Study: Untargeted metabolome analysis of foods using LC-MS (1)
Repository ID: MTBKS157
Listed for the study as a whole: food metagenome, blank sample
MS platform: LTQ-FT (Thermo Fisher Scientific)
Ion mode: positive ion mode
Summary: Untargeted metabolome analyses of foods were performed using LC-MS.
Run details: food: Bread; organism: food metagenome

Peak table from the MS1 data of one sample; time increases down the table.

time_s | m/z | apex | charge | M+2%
690 | 585.117 | 9.0e5 | - | -
690 | 423.064 | 6.6e5 | - | -
690 | 705.186 | 1.5e5 | - | -
693 | 527.158 | 3.9e6 | 1 | 6
693 | 1031.328 | 2.0e6 | 1 | 15
693 | 622.208 | 1.9e6 | 1 | -
693 | 280.092 | 1.1e6 | 1 | -
693 | 927.233 | 9.3e5 | - | -
693 | 381.079 | 8.1e5 | 1 | -
693 | 543.132 | 4.9e5 | - | -
693 | 1193.383 | 3.9e5 | 1 | 17
693 | 296.066 | 1.3e5 | - | -
696 | 707.221 | 1.3e7 | 1 | 8
696 | 365.105 | 6.2e6 | 1 | 3
696 | 869.274 | 4.5e6 | 1 | 11
696 | 1009.347 | 9.6e5 | 1 | 14
696 | 885.248 | 3.0e5 | - | -
696 | 406.132 | 1.7e5 | - | -
696 | 1171.407 | 1.4e5 | 1 | -
698 | 847.293 | 3.8e6 | 1 | 12
698 | 258.110 | 2.5e6 | 1 | 1
698 | 432.171 | 5.5e5 | 1 | -
698 | 723.195 | 5.4e5 | 1 | -
698 | 811.271 | 3.1e5 | 1 | -
698 | 991.335 | 2.8e5 | 1 | 16
698 | 462.182 | 1.8e5 | - | -
698 | 594.225 | 1.5e5 | - | -
698 | 360.149 | 1.5e5 | - | -
700 | 829.282 | 1.1e6 | 1 | 10
700 | 702.266 | 1.4e5 | 1 | -
700 | 1049.336 | 1.1e5 | - | -
703 | 685.239 | 1.4e7 | 1 | 8
703 | 667.228 | 3.6e6 | 1 | 9
703 | 490.176 | 3.2e5 | 1 | -
705 | 505.176 | 6.9e5 | 1 | -
705 | 783.216 | 2.9e5 | - | -
707 | 441.100 | 2.6e5 | 1 | -
707 | 523.186 | 2.6e5 | 1 | -
707 | 525.202 | 1.7e5 | - | -
709 | 183.086 | 1.6e5 | - | -
715 | 487.165 | 8.1e5 | 1 | 5
719 | 325.112 | 1.5e7 | 1 | 3
719 | 649.218 | 2.9e6 | 1 | 8
719 | 509.147 | 6.7e5 | 1 | -
719 | 289.091 | 4.5e5 | - | -
719 | 347.094 | 2.6e5 | 1 | -
719 | 203.052 | 2.3e5 | - | -
719 | 307.102 | 1.7e5 | - | -
719 | 423.089 | 1.5e5 | - | -
722 | 671.199 | 6.6e5 | 1 | -
722 | 851.262 | 3.6e5 | 1 | 16
722 | 833.251 | 2.4e5 | 1 | -
722 | 1013.315 | 2.4e5 | 1 | 17
722 | 995.306 | 1.6e5 | - | -
728 | 244.092 | 6.1e5 | 1 | -
728 | 361.171 | 3.3e5 | - | -
728 | 579.212 | 3.3e5 | 1 | -
730 | 235.165 | 1.2e6 | 1 | -
730 | 597.223 | 1.9e5 | 1 | -
730 | 586.208 | 1.8e5 | - | -
738 | 257.147 | 1.7e5 | - | -
741 | 619.205 | 4.4e5 | 1 | 5
745 | 277.089 | 4.7e5 | 1 | -
745 | 531.189 | 1.7e5 | 1 | -
745 | 394.168 | 1.4e5 | - | -
749 | 498.178 | 1.4e5 | - | -
749 | 222.097 | 1.2e5 | - | -
754 | 911.282 | 1.6e5 | 1 | -
754 | 608.203 | 1.1e5 | - | -
761 | 731.220 | 8.3e5 | 1 | 8
761 | 455.188 | 6.4e5 | - | -
761 | 691.227 | 4.6e5 | 1 | -
761 | 709.238 | 4.5e5 | 1 | 7
761 | 345.176 | 1.9e5 | - | -
761 | 726.265 | 1.8e5 | 1 | -
761 | 228.098 | 1.4e5 | - | -
761 | 673.217 | 1.4e5 | - | -
761 | 1073.337 | 1.3e5 | 1 | 26
761 | 256.081 | 1.3e5 | 1 | -
761 | 747.194 | 1.3e5 | 1 | -
765 | 282.119 | 2.1e5 | - | -
768 | 569.168 | 4.8e5 | 1 | -
768 | 564.212 | 1.1e5 | - | -
773 | 525.178 | 1.5e5 | - | -
773 | 347.094 | 1.3e5 | - | -
787 | 857.312 | 1.4e5 | - | -
791 | 608.203 | 2.0e6 | 1 | -
791 | 305.084 | 1.4e5 | - | -
800 | 973.323 | 1.2e6 | - | -
800 | 569.168 | 6.4e5 | - | -
800 | 407.116 | 6.0e5 | - | -
800 | 529.176 | 1.8e5 | - | -
800 | 913.304 | 1.6e5 | - | -
800 | 935.284 | 1.2e5 | - | -
803 | 204.123 | 3.3e5 | - | -
803 | 258.108 | 2.1e5 | - | -
803 | 668.224 | 2.0e5 | - | -
803 | 592.209 | 1.9e5 | - | -
803 | 242.113 | 1.4e5 | - | -
803 | 430.158 | 1.2e5 | - | -
803 | 446.152 | 1.2e5 | - | -
806 | 268.104 | 7.9e6 | - | -
806 | 284.099 | 5.1e6 | 1 | 2
806 | 229.154 | 6.0e5 | 1 | -
806 | 325.112 | 5.7e5 | - | -
806 | 231.084 | 5.1e5 | - | -
806 | 269.088 | 3.9e5 | - | -
806 | 393.136 | 3.3e5 | - | -
806 | 1135.374 | 3.0e5 | - | -
806 | 245.077 | 2.5e5 | - | -
806 | 241.154 | 2.3e5 | - | -
806 | 559.559 | 2.0e5 | - | -
806 | 555.188 | 1.6e5 | - | -
806 | 614.737 | 1.4e5 | - | -
806 | 695.256 | 1.3e5 | - | -
806 | 307.102 | 1.2e5 | - | -
809 | 282.119 | 3.2e5 | - | -
809 | 329.084 | 2.0e5 | - | -
887 | 527.157 | 1.3e5 | 1 | -
1123 | 439.178 | 1.0e6 | - | -
1126 | 325.112 | 2.0e6 | 1 | -
1126 | 608.203 | 7.5e5 | 1 | -
1126 | 231.084 | 4.5e5 | - | -
1126 | 388.181 | 3.5e5 | - | -
1126 | 229.154 | 2.4e5 | - | -
1126 | 226.128 | 2.1e5 | - | -
1126 | 258.108 | 2.0e5 | - | -
1126 | 649.216 | 1.4e5 | - | -
1129 | 973.322 | 5.0e5 | 1 | -
1129 | 245.076 | 3.6e5 | - | -
1129 | 393.136 | 3.4e5 | - | -
1129 | 695.259 | 1.8e5 | - | -
1129 | 555.188 | 1.6e5 | - | -
1129 | 533.206 | 1.2e5 | - | -
1139 | 800.301 | 3.6e5 | 1 | -
1139 | 574.198 | 1.2e5 | - | -
1142 | 268.103 | 7.5e6 | 1 | 1
1142 | 610.219 | 2.0e5 | 1 | -
1144 | 638.249 | 9.4e5 | 1 | 6
1146 | 763.281 | 2.9e5 | 1 | -
1146 | 502.248 | 2.4e5 | - | -
1146 | 393.136 | 1.6e5 | 1 | -
1146 | 388.181 | 1.1e5 | - | -
1176 | 567.189 | 1.3e6 | 1 | 5
1176 | 788.266 | 1.1e5 | 1 | -
1179 | 284.098 | 3.1e6 | 1 | 1
1179 | 552.179 | 4.3e5 | 1 | -
1182 | 269.088 | 2.2e5 | 1 | -
1189 | 252.109 | 5.7e5 | 1 | -
1310 | 268.104 | 1.6e5 | 1 | -
1445 | 1135.373 | 6.0e5 | 1 | 18
1460 | 282.119 | 5.5e5 | 1 | -
1488 | 555.188 | 1.7e5 | 1 | 6
1488 | 284.133 | 1.1e5 | 1 | -
1503 | 298.114 | 1.4e5 | 1 | -
1570 | 243.097 | 1.5e5 | 1 | -
1759 | 640.585 | 2.6e5 | - | -
1759 | 640.335 | 1.8e5 | 2 | -
1759 | 512.670 | 1.7e5 | - | -
1759 | 512.871 | 1.5e5 | - | -
1759 | 512.470 | 1.5e5 | - | -
1763 | 600.073 | 3.9e5 | - | -
1763 | 599.821 | 3.3e5 | 2 | -
1763 | 745.408 | 3.2e5 | 3 | -
1763 | 448.250 | 2.0e5 | - | -
1763 | 480.259 | 1.8e5 | - | -
1763 | 480.460 | 1.4e5 | - | -
1763 | 480.059 | 1.4e5 | - | -
1763 | 600.574 | 1.4e5 | - | -
1768 | 559.560 | 1.3e6 | - | -
1768 | 559.309 | 1.1e6 | 2 | -
1768 | 447.849 | 6.3e5 | - | -
1768 | 447.648 | 5.3e5 | - | -
1768 | 448.050 | 4.0e5 | - | -
1768 | 560.061 | 3.6e5 | - | -
1778 | 470.277 | 1.3e5 | - | -
1783 | 530.798 | 2.2e5 | 2 | -
1783 | 531.049 | 2.1e5 | - | -
1813 | 606.254 | 2.8e5 | 1 | -
1884 | 296.135 | 1.9e5 | 1 | -
1910 | 474.172 | 1.1e5 | - | -
1920 | 298.096 | 8.0e5 | 1 | 4
1936 | 476.884 | 1.4e5 | - | -
1946 | 510.531 | 2.2e5 | - | -
1951 | 510.280 | 1.8e5 | 2 | -
1951 | 589.302 | 1.5e5 | - | -
1951 | 668.857 | 1.1e5 | 2 | -
1955 | 587.831 | 6.4e5 | - | -
1955 | 587.581 | 4.5e5 | 2 | -
1955 | 470.466 | 3.0e5 | - | -
1955 | 470.266 | 2.3e5 | - | -
1955 | 470.666 | 2.2e5 | - | -
1955 | 628.344 | 1.4e5 | 2 | -
1955 | 783.103 | 1.3e5 | 3 | -
1955 | 628.093 | 1.2e5 | 2 | -
2057 | 674.368 | 2.0e5 | 2 | -
2057 | 384.150 | 1.2e5 | 1 | -
2067 | 636.359 | 1.2e5 | 3 | -
2100 | 616.102 | 2.3e5 | - | -
2115 | 724.398 | 2.6e5 | - | -
